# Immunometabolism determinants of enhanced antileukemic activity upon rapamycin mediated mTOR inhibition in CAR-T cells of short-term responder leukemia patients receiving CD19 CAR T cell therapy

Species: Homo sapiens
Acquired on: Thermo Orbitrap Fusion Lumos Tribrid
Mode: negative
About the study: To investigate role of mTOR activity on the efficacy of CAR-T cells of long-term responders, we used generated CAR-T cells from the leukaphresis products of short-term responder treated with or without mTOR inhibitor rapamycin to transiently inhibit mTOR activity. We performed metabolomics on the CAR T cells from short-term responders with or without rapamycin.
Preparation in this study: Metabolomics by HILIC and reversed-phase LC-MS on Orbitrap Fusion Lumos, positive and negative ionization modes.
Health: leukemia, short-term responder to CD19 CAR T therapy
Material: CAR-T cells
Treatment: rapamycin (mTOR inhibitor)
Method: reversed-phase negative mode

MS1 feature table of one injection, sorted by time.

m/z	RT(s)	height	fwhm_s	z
293.9981	546	7.8e4	8	-
371.1589	547	2.4e5	4	1
211.0264	547	1.7e5	6	-
257.0079	547	1.0e5	8	-
368.0912	547	9.3e4	7	-
242.9640	547	8.3e4	7	-
565.1367	547	7.9e4	7	-
561.1181	547	2.0e5	5	-
414.0193	547	1.5e5	7	-
215.0412	547	1.0e5	5	-
271.0296	547	9.7e4	7	-
742.1300	547	8.7e4	5	-
129.0194	547	8.7e4	9	-
202.9973	547	7.7e4	5	-
151.3260	547	7.6e4	4	-
153.0849	547	7.2e4	4	-
379.0502	548	6.5e5	6	1
363.0786	548	5.7e5	5	1
355.0572	548	4.6e5	5	-
324.1276	548	4.1e5	5	-
172.0494	548	3.8e5	6	-
392.0373	548	3.4e5	5	-
233.9933	548	2.9e5	6	-
327.1070	548	2.9e5	5	-
133.0602	548	2.9e5	2	-
105.0742	548	2.5e5	3	-
269.9700	548	2.3e5	6	-
529.1172	548	2.0e5	5	-
537.1379	548	1.9e5	5	-
361.0642	548	1.6e5	5	-
570.0661	548	1.6e5	4	1
149.0649	548	1.5e5	5	-
726.1624	548	1.5e5	5	-
189.0266	548	1.4e5	7	-
562.0579	548	1.3e5	4	1
352.0661	548	1.1e5	5	-
559.1205	548	1.1e5	6	-
340.0924	548	1.1e5	5	-
748.1440	548	9.9e4	6	1
248.9747	548	9.9e4	9	-
327.1350	548	7.9e4	4	-
528.1251	548	7.6e4	5	-
209.0293	549	5.3e5	7	-
277.9326	549	5.2e5	7	-
359.0688	549	4.4e5	5	-
346.1095	549	3.3e5	5	-
354.0653	549	3.2e5	5	1
543.1548	549	2.1e5	6	-
291.9989	549	1.6e5	6	-
291.0231	549	1.4e5	6	-
493.1740	549	1.3e5	4	-
233.0043	549	1.3e5	7	-
508.1384	549	1.2e5	4	-
583.1003	549	1.2e5	6	-
187.0474	549	1.2e5	5	-
358.0653	549	1.1e5	5	-
364.0721	549	1.1e5	5	-
575.0921	549	1.1e5	7	-
551.0991	549	1.1e5	5	-
385.0650	549	1.0e5	6	-
394.0341	549	9.8e4	5	-
546.0876	549	9.4e4	4	1
150.8166	549	9.3e4	4	-
766.1087	549	9.0e4	4	1
236.0486	549	8.8e4	7	-
235.0034	549	8.7e4	6	-
279.9296	549	8.4e4	7	-
271.9671	549	8.3e4	6	-
555.1065	549	7.8e4	5	-
501.1672	549	7.7e4	5	-
744.1265	549	7.6e4	4	-
579.0605	549	7.3e4	5	-
315.9065	549	2.5e5	6	-
272.9781	549	8.2e4	7	-
261.0001	550	7.3e4	8	-
240.9668	550	2.5e5	8	-
219.0457	550	1.3e5	8	-
335.9470	550	1.2e5	8	-
308.9860	550	1.0e5	8	-
207.0057	550	8.1e4	8	-
455.0456	550	7.3e4	8	-
235.0232	551	3.7e5	9	-
345.9757	551	1.9e5	9	-
231.0109	551	1.2e5	10	-
318.9831	551	1.0e5	5	-
267.0398	551	9.2e4	8	-
241.0403	551	6.5e5	9	-
363.9807	551	1.2e5	5	-
303.0107	551	8.6e4	4	-
166.0510	551	8.2e4	41	-
326.9910	551	7.5e4	4	-
309.0277	552	9.6e4	4	-
162.8392	553	2.7e5	79	-
164.8362	553	8.7e4	73	-
160.8421	554	2.7e5	78	-
199.9363	555	1.3e5	78	1
172.9372	555	1.5e5	81	-
102.9488	555	9.6e4	165	-
200.9332	556	1.5e5	66	-
196.9411	556	2.1e5	65	-
170.9415	557	2.4e5	78	-
188.9076	559	8.9e4	59	-
197.9402	559	2.0e5	69	1
334.9113	561	9.2e4	66	-
315.8639	562	7.9e4	79	-
114.9516	563	1.3e5	70	-
256.9551	563	8.7e4	114	-
152.9786	563	7.4e4	95	-
134.8653	565	8.7e4	378	-
180.9734	566	5.0e5	150	-
146.9386	566	4.5e5	174	-
248.9188	566	1.4e5	66	-
132.8679	566	1.2e5	298	-
170.8709	566	1.0e5	106	-
142.9466	566	8.5e4	61	-
206.1015	568	1.2e5	5	1
164.9273	568	8.1e4	169	-
145.0507	570	3.2e5	61	-
187.0613	572	1.5e5	26	-
230.9559	575	1.2e5	131	-
404.0155	578	1.3e5	5	-
376.9962	578	1.0e5	4	-
387.0251	578	5.6e5	5	1
228.1630	581	1.6e5	5	-
206.9726	582	2.1e5	138	-
178.9778	586	1.4e5	116	-
207.8367	588	2.5e5	102	-
231.0875	588	1.2e5	41	1
189.0769	588	7.3e4	34	-
180.8997	589	1.2e5	136	-
129.0557	590	1.4e5	122	-
205.8397	590	2.6e5	101	-
258.9157	590	1.1e5	152	-
209.8337	590	8.4e4	100	-
171.0122	591	3.5e5	5	1
213.0767	595	8.5e4	71	-
394.8907	595	8.5e4	164	-
243.0873	597	9.9e4	48	-
201.0768	600	2.7e5	14	-
178.0510	601	5.5e5	5	1
326.9033	602	8.7e4	166	-
203.0924	603	1.5e5	7	-
159.0663	606	5.9e5	14	1
181.0483	606	7.9e4	9	-
217.8655	610	2.2e5	112	-
121.0295	613	1.5e5	32	1
165.0193	613	4.7e5	23	1
215.8684	613	3.5e5	114	-
227.8944	613	1.3e5	119	-
257.9135	613	1.2e5	152	-
225.8974	614	3.6e5	144	-
239.9030	614	3.4e5	184	-
225.0077	618	1.1e5	5	-
203.0924	619	1.2e5	7	-
125.8732	619	1.0e5	112	-
371.9008	620	1.2e5	171	-
307.8561	620	1.2e5	127	-
261.8508	620	7.8e4	135	-
197.9024	622	7.3e4	112	-
420.8413	622	1.1e5	129	-
352.8536	623	2.0e5	136	-
123.9464	624	9.4e4	156	-
417.0361	625	1.1e5	5	-
236.9290	625	1.6e5	166	-
162.9825	625	1.3e5	108	-
208.0808	626	1.2e5	4	-
101.9411	626	8.7e4	164	-
165.0751	626	2.7e5	4	1
233.9308	627	2.3e5	177	-
303.9136	627	1.0e5	151	-
275.8795	627	9.2e4	161	-
145.9308	628	6.3e5	177	1
215.0924	628	4.2e5	18	1
186.1136	628	2.5e5	5	-
247.1186	630	1.5e5	5	-
131.0714	632	2.1e5	29	-
217.1080	633	2.2e5	6	1
365.8850	636	7.5e4	143	-
241.1081	639	1.7e5	99	-
193.0699	640	4.8e5	4	1
219.8454	642	1.5e5	173	-
135.9020	642	8.6e4	141	-
267.8478	642	7.9e4	151	-
189.0769	643	1.7e5	11	-
273.0532	643	1.5e5	4	-
269.1161	643	2.2e5	5	-
229.8743	644	1.4e5	184	-
209.9268	644	1.1e5	183	-
163.8975	644	8.7e4	128	-
173.9262	645	1.8e5	185	-
265.8508	645	1.2e5	172	-
219.1058	645	9.6e4	41	-
271.1186	646	1.6e5	62	-
119.9075	646	7.4e4	120	-
285.9084	646	2.1e5	170	-
225.0076	646	1.0e5	5	-
285.0977	648	7.2e4	35	-
207.0855	649	2.5e5	4	-
273.0979	649	1.7e5	11	-
211.0975	650	1.6e5	10	-
